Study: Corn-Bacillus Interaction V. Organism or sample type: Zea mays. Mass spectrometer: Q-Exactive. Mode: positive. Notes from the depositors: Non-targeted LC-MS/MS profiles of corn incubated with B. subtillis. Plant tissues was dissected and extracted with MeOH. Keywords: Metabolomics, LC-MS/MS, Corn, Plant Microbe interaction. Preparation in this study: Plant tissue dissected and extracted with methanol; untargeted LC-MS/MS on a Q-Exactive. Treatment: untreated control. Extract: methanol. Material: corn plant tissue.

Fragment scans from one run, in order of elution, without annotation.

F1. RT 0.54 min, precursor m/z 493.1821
peaks = [(120.0808, 100), (121.0842, 9), (131.0491, 3), (148.0393, 6), (149.0598, 3), (166.0500, 26), (166.0864, 83), (167.0898, 8)]

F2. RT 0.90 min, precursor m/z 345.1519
peaks = [(84.0813, 1), (85.0293, 2), (86.0973, 1), (97.0295, 1), (111.0452, 1), (113.0245, 1), (136.0395, 4), (137.0443, 1), (138.0567, 2), (147.0777, 1), (164.0343, 18), (165.0378, 7), (165.0887, 2), (166.0504, 4), (168.0291, 5), (169.0517, 1), (170.0270, 4), (182.0447, 3), (183.0502, 1), (183.1015, 2), (196.0427, 4), (198.0245, 1), (201.1260, 1), (203.0527, 3), (210.0223, 2), (242.0482, 4), (301.1288, 1), (327.1457, 1), (345.1524, 100)]

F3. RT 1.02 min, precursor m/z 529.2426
peaks = [(144.0809, 3), (146.0601, 20), (188.0706, 100), (189.0742, 12), (205.0973, 30), (206.1008, 4)]

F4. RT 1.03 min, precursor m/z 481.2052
peaks = [(126.0565, 4), (140.0682, 27), (188.0732, 5), (259.1185, 8), (277.1013, 3), (277.1291, 66), (278.1324, 10), (302.1235, 32), (303.1285, 7), (319.1154, 5), (319.1510, 100), (320.1541, 20), (481.2041, 30)]

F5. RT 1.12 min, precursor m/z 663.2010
peaks = [(334.0896, 100), (335.0927, 17), (352.1007, 16)]

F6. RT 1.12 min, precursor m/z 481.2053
peaks = [(140.0682, 11), (259.1194, 7), (277.1292, 63), (278.1328, 10), (301.1407, 4), (302.1241, 34), (303.1278, 7), (319.1511, 100), (320.1537, 21), (481.2036, 27)]

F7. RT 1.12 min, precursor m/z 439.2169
peaks = [(110.0725, 6), (128.0721, 6), (140.0699, 6), (177.0570, 12), (213.1265, 7), (223.1591, 5), (248.1401, 2), (326.1751, 2), (352.1911, 5), (365.1863, 10), (366.1873, 2), (391.0190, 2), (391.1979, 10), (395.1986, 2), (409.2062, 47), (410.2089, 10), (439.2166, 100)]

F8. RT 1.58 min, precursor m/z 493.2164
peaks = [(84.0814, 1), (112.1129, 1), (124.0883, 2), (140.0700, 2), (155.1199, 1), (265.0909, 1), (330.1470, 1), (331.1631, 17), (332.1658, 3), (435.1442, 1), (493.2161, 100)]

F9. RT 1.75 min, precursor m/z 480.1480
peaks = [(84.0814, 12), (85.0293, 37), (86.0973, 20), (97.0293, 12), (127.0401, 14), (140.0699, 36), (146.0617, 11), (181.0517, 16), (236.1384, 14), (239.1034, 15), (289.0927, 14), (319.1781, 38), (462.2339, 100), (463.2441, 13)]

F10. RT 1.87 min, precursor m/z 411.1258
peaks = [(85.0292, 11), (86.0972, 4), (97.0295, 4), (99.0449, 5), (109.0295, 4), (120.0815, 4), (130.0874, 4), (140.0683, 22), (147.0454, 4), (150.0566, 5), (164.0366, 11), (172.1102, 11), (177.0571, 4), (188.0723, 3), (197.1303, 3), (198.0936, 3), (203.0526, 100), (204.0584, 6), (213.1241, 7), (216.0671, 5), (231.1358, 39), (232.1412, 6), (234.0787, 6), (237.0301, 3), (295.1684, 5), (329.1546, 13), (348.1951, 12), (353.1636, 4), (367.1988, 5), (377.1753, 5), (381.2186, 3)]

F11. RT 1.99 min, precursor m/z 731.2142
peaks = [(150.0550, 10), (166.0499, 16), (178.0499, 100), (179.0534, 10), (194.0448, 21), (196.0605, 26), (212.0553, 8)]

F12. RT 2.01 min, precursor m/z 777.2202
peaks = [(110.0601, 5), (123.0440, 4), (137.0472, 5), (138.0551, 4), (153.0544, 6), (166.0499, 91), (167.0533, 8), (181.0370, 12), (194.0448, 100), (195.0483, 11), (196.0605, 58), (197.0639, 6), (212.0553, 39), (213.0588, 4), (224.0554, 97), (225.0592, 12), (242.0659, 22)]

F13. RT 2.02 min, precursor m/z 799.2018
peaks = [(185.0421, 81), (186.0456, 6), (191.0552, 15), (203.0525, 16), (218.0419, 3), (231.0475, 47), (232.0508, 4), (246.0371, 3), (396.0900, 14), (409.0970, 3), (426.1006, 100), (427.1038, 20), (495.0837, 3)]

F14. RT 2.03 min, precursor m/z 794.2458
peaks = [(85.0285, 4), (137.0473, 3), (153.0543, 5), (166.0499, 18), (181.0369, 10), (194.0448, 19), (196.0604, 62), (197.0637, 7), (212.0553, 12), (224.0554, 100), (225.0592, 14), (242.0659, 52), (243.0691, 6)]

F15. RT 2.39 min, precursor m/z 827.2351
peaks = [(85.0293, 5), (95.0106, 11), (96.0182, 13), (97.0274, 11), (109.0285, 10), (113.0210, 14), (125.0226, 10), (127.0380, 23), (128.0447, 10), (141.0540, 12), (146.0618, 6), (157.0472, 16), (158.0553, 7), (162.0551, 15), (166.0500, 14), (169.0475, 25), (177.0573, 6), (185.0423, 34), (186.0497, 10), (190.0495, 8), (194.0450, 18), (201.0403, 6), (208.0609, 7), (218.0454, 5), (230.0426, 12), (231.0475, 32), (246.0373, 26), (260.0525, 9), (277.0596, 6), (379.0879, 39), (380.0926, 9), (409.0491, 5), (409.0982, 100), (410.1031, 34), (440.1169, 26), (441.1343, 6)]

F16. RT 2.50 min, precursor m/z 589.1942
peaks = [(109.0289, 9), (127.0406, 8), (147.0441, 40), (151.0404, 5), (162.0551, 100), (163.0606, 7), (177.0572, 5), (190.0500, 33), (203.0834, 5), (205.0505, 5), (207.0686, 7), (208.0605, 24), (250.0845, 6), (251.0927, 8), (361.0967, 8), (460.2207, 58), (461.2235, 12), (544.1833, 7), (589.1895, 87)]

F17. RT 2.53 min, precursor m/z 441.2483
peaks = [(86.0965, 8), (91.0551, 4), (119.0491, 8), (120.0525, 6), (147.0441, 92), (148.0475, 86), (149.0496, 35), (150.0540, 5), (177.0547, 8), (183.1517, 4), (203.1185, 6), (204.1022, 73), (205.1055, 100), (206.1079, 66), (207.1103, 9), (218.1207, 4), (219.1216, 6), (220.1232, 6), (221.1281, 9), (222.1352, 12), (223.1344, 8), (274.1911, 5), (275.1775, 5), (275.2005, 9), (276.1826, 17), (276.2066, 5), (277.1805, 21), (278.1893, 3), (281.1873, 4), (292.2015, 26), (293.2047, 55), (294.2073, 64), (295.2104, 14), (323.1932, 5), (423.2193, 10), (441.2530, 33)]

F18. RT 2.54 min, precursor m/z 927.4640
peaks = [(460.2206, 100), (461.2237, 29), (490.2310, 87), (491.2343, 28)]

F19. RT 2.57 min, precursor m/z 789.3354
peaks = [(119.0492, 8), (147.0441, 100), (148.0475, 9), (162.0550, 30), (163.0586, 3), (190.0499, 9), (203.1179, 6), (204.1021, 39), (205.1054, 5), (218.1177, 4), (274.1911, 7), (275.1727, 4), (292.2017, 12), (438.2383, 8), (643.2979, 4), (789.3350, 23)]

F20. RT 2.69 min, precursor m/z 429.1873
peaks = [(86.0965, 6), (98.0611, 4), (99.0679, 11), (181.1337, 100), (182.1371, 12)]

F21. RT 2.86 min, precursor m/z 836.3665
peaks = [(81.0345, 3), (109.0287, 7), (117.0349, 3), (127.0406, 5), (145.0285, 27), (146.0336, 3), (146.0601, 11), (147.0444, 9), (162.0551, 28), (174.0571, 4), (175.0411, 4), (177.0548, 100), (178.0581, 10), (190.0501, 11), (204.1052, 4), (207.0658, 10), (208.0644, 6), (233.1285, 6), (234.1126, 43), (235.1156, 6), (251.1428, 4), (304.2070, 4), (305.1906, 4), (322.2123, 12), (498.2600, 8), (499.2729, 3), (643.3044, 4), (660.3145, 12), (661.3176, 5), (836.3619, 18)]

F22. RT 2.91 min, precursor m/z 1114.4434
peaks = [(119.0493, 10), (145.0285, 12), (146.0616, 7), (147.0442, 100), (148.0474, 9), (162.0551, 22), (177.0548, 42), (178.0605, 5), (190.0525, 8), (204.1019, 30), (207.0687, 10), (274.1950, 5)]

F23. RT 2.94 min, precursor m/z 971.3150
peaks = [(85.0673, 6), (90.8598, 5), (109.0293, 12), (127.0402, 20), (145.0296, 11), (146.0619, 33), (147.0459, 23), (159.0934, 6), (162.0551, 100), (163.0404, 6), (167.0720, 6), (175.0410, 12), (177.0547, 66), (190.0497, 48), (191.0361, 5), (192.0693, 7), (207.0657, 68), (208.0455, 6), (208.0641, 23), (211.1142, 7), (213.1297, 5), (221.8340, 5), (229.1245, 7), (231.1394, 7), (249.9013, 5), (282.3426, 7), (290.1734, 6), (316.0852, 11), (334.0934, 7), (352.1129, 5), (519.1350, 6), (663.4626, 6)]

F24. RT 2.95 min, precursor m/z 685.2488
peaks = [(81.0344, 3), (85.0290, 4), (86.0970, 3), (109.0297, 17), (119.0502, 3), (121.0293, 3), (127.0393, 15), (145.0504, 3), (146.0600, 38), (147.0440, 39), (148.0491, 5), (162.0550, 47), (167.0719, 3), (174.0570, 11), (175.0402, 4), (177.0570, 11), (190.0496, 16), (192.0662, 3), (204.1019, 17), (205.0473, 99), (206.0539, 9), (207.0652, 16), (208.0642, 9), (213.1298, 5), (218.0546, 14), (229.1575, 10), (232.0712, 27), (245.0821, 9), (249.0726, 22), (445.1460, 31), (446.1581, 7), (447.3557, 3), (458.1601, 4), (459.1624, 44), (460.1732, 13), (685.2443, 100)]

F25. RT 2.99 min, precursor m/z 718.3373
peaks = [(119.0492, 14), (146.0602, 4), (147.0441, 100), (148.0475, 9), (162.0550, 8), (177.0548, 3), (203.1179, 7), (204.1022, 36), (205.1053, 3), (207.0656, 6), (218.1183, 4), (274.1910, 6), (275.1743, 4), (292.2019, 10), (438.2390, 4), (572.2977, 6), (718.3337, 25)]

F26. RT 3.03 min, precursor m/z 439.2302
peaks = [(86.0970, 4), (91.0549, 4), (119.0491, 9), (120.0818, 3), (130.1243, 6), (145.0292, 4), (147.0441, 100), (148.0475, 10), (177.0547, 18), (204.1020, 82), (205.1058, 13), (275.1753, 18), (292.2019, 19), (293.1899, 53), (294.1940, 9), (439.2308, 83)]

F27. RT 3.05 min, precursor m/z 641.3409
peaks = [(81.0344, 5), (85.0292, 4), (109.0296, 11), (112.1128, 4), (119.0505, 5), (127.0405, 5), (129.1401, 8), (145.0300, 6), (146.0601, 22), (147.0441, 61), (148.0491, 5), (162.0548, 21), (167.0706, 12), (174.0550, 8), (177.0571, 21), (181.0494, 11), (190.0526, 6), (191.0730, 12), (203.1174, 12), (204.1020, 100), (205.1050, 12), (207.0680, 8), (232.0742, 6), (275.1477, 3), (275.1748, 54), (276.1784, 12), (495.2971, 16), (496.3089, 6), (538.6355, 8), (539.1312, 4), (641.3450, 50)]

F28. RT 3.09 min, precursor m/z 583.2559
peaks = [(109.0292, 3), (133.0650, 11), (147.0459, 9), (161.0614, 5), (167.0704, 15), (171.1189, 7), (177.0556, 10), (181.1033, 8), (199.1116, 55), (200.1157, 10), (211.1143, 5), (213.1293, 5), (227.0855, 5), (227.1068, 100), (228.1138, 18), (245.1214, 14), (371.1559, 6), (389.1589, 20), (390.1681, 3), (583.2544, 15)]

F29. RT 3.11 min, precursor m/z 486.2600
peaks = [(86.0973, 3), (120.0822, 3), (145.0285, 19), (147.0443, 5), (177.0334, 3), (177.0547, 100), (178.0581, 13), (248.1324, 4), (265.1544, 45), (266.1579, 7), (441.2016, 11), (442.2064, 4)]

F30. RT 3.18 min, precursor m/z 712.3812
peaks = [(109.0289, 3), (119.0506, 7), (146.0616, 9), (147.0441, 100), (148.0493, 11), (162.0550, 11), (175.0409, 5), (177.0570, 8), (203.1207, 8), (204.1020, 38), (205.1086, 5), (207.0678, 5), (213.1294, 4), (274.1953, 6), (292.2061, 8), (566.3543, 7), (712.3799, 34)]

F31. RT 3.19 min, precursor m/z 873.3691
peaks = [(109.0298, 4), (127.0407, 5), (146.0600, 17), (147.0460, 7), (162.0574, 16), (174.0577, 5), (177.0547, 9), (190.0527, 7), (192.0681, 5), (207.0653, 10), (208.0645, 5), (433.1731, 100), (434.1768, 28), (463.1227, 4), (463.1837, 92), (464.1875, 28)]

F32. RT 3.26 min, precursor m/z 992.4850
peaks = [(81.0341, 3), (109.0285, 11), (119.0506, 11), (127.0404, 7), (146.0602, 32), (147.0442, 100), (148.0493, 7), (162.0550, 52), (163.0607, 7), (174.0551, 13), (175.0412, 8), (177.0543, 11), (190.0504, 18), (192.0681, 8), (203.1207, 8), (204.1022, 32), (207.0656, 24), (208.0650, 9), (213.1274, 28), (274.1961, 8), (974.4634, 14), (975.4716, 9)]

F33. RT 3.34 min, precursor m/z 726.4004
peaks = [(119.0505, 5), (146.0618, 5), (147.0441, 100), (148.0474, 11), (162.0549, 8), (177.0547, 10), (203.1208, 5), (204.1021, 29), (205.1077, 4), (207.0680, 4), (274.1952, 5), (275.1795, 4), (292.2062, 7), (580.3707, 5), (726.3973, 30)]

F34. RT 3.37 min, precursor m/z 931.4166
peaks = [(107.0503, 4), (109.0284, 6), (127.0405, 6), (146.0600, 40), (147.0458, 4), (147.0650, 4), (162.0551, 32), (163.0608, 4), (174.0550, 16), (175.0412, 5), (177.0547, 9), (190.0524, 10), (192.0683, 6), (207.0654, 10), (208.0651, 5), (477.1997, 100), (478.2032, 29)]

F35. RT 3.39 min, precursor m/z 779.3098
peaks = [(86.0974, 3), (109.0295, 3), (127.0391, 4), (145.0284, 18), (146.0599, 10), (147.0461, 3), (162.0549, 10), (174.0554, 4), (177.0334, 3), (177.0547, 100), (178.0579, 12), (184.0734, 32), (190.0525, 5), (207.0653, 5), (213.1280, 5), (248.1320, 3), (265.1545, 26), (266.1617, 3), (441.2023, 8), (442.2133, 4)]

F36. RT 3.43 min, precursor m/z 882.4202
peaks = [(109.0292, 4), (127.0404, 5), (145.0303, 2), (146.0603, 11), (147.0459, 3), (162.0549, 12), (174.0571, 5), (175.0414, 3), (177.0550, 11), (207.0652, 8), (213.1291, 2), (314.1821, 9), (490.2312, 70), (491.2349, 22), (492.2444, 2), (882.4150, 100)]

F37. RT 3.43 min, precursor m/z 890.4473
peaks = [(107.0503, 4), (109.0294, 3), (127.0405, 4), (145.0285, 27), (146.0602, 9), (162.0553, 9), (174.0569, 3), (177.0547, 100), (178.0580, 10), (185.1351, 3), (213.1275, 69), (214.1341, 11), (215.1441, 6), (231.1378, 6), (233.1282, 7), (234.1124, 58), (235.1156, 8), (248.1327, 5), (251.1432, 3), (304.2011, 10), (305.1909, 8), (322.2123, 30), (323.2169, 7), (357.1714, 5), (375.1872, 4), (498.2600, 31), (499.2620, 7), (696.3974, 3), (872.4332, 25), (873.4350, 16), (874.4397, 8)]

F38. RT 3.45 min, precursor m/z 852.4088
peaks = [(81.0707, 7), (85.0291, 2), (86.0973, 2), (95.0865, 8), (107.0495, 2), (109.0297, 10), (109.1018, 4), (127.0404, 9), (145.0299, 3), (146.0603, 14), (147.0454, 4), (161.0611, 3), (162.0552, 29), (167.0726, 2), (174.0573, 7), (175.0407, 6), (177.0573, 13), (190.0497, 13), (192.0664, 3), (193.9162, 2), (207.0651, 13), (208.0629, 3), (213.1279, 13), (260.2313, 2), (375.1883, 2), (460.2203, 55), (461.2345, 15), (575.5031, 37), (576.5086, 16), (577.5139, 3), (660.7512, 2), (759.8287, 2), (852.4045, 100)]

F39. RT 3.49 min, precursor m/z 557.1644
peaks = [(109.0295, 5), (127.0401, 4), (145.0285, 22), (146.0600, 17), (169.0499, 11), (174.0576, 5), (177.0547, 100), (178.0583, 14), (265.1588, 4)]

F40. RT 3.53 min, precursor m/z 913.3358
peaks = [(106.0272, 7), (109.0298, 8), (127.0401, 4), (137.0696, 5), (146.0601, 24), (147.0442, 17), (162.0573, 27), (174.0566, 6), (177.0570, 9), (190.0526, 12), (192.0678, 5), (204.1053, 10), (207.0654, 16), (213.1302, 8), (228.0660, 3), (242.0822, 12), (243.0874, 4), (256.0978, 4), (287.1357, 24), (463.1837, 100), (464.1873, 32), (481.2016, 3), (520.2504, 13), (521.2539, 5)]
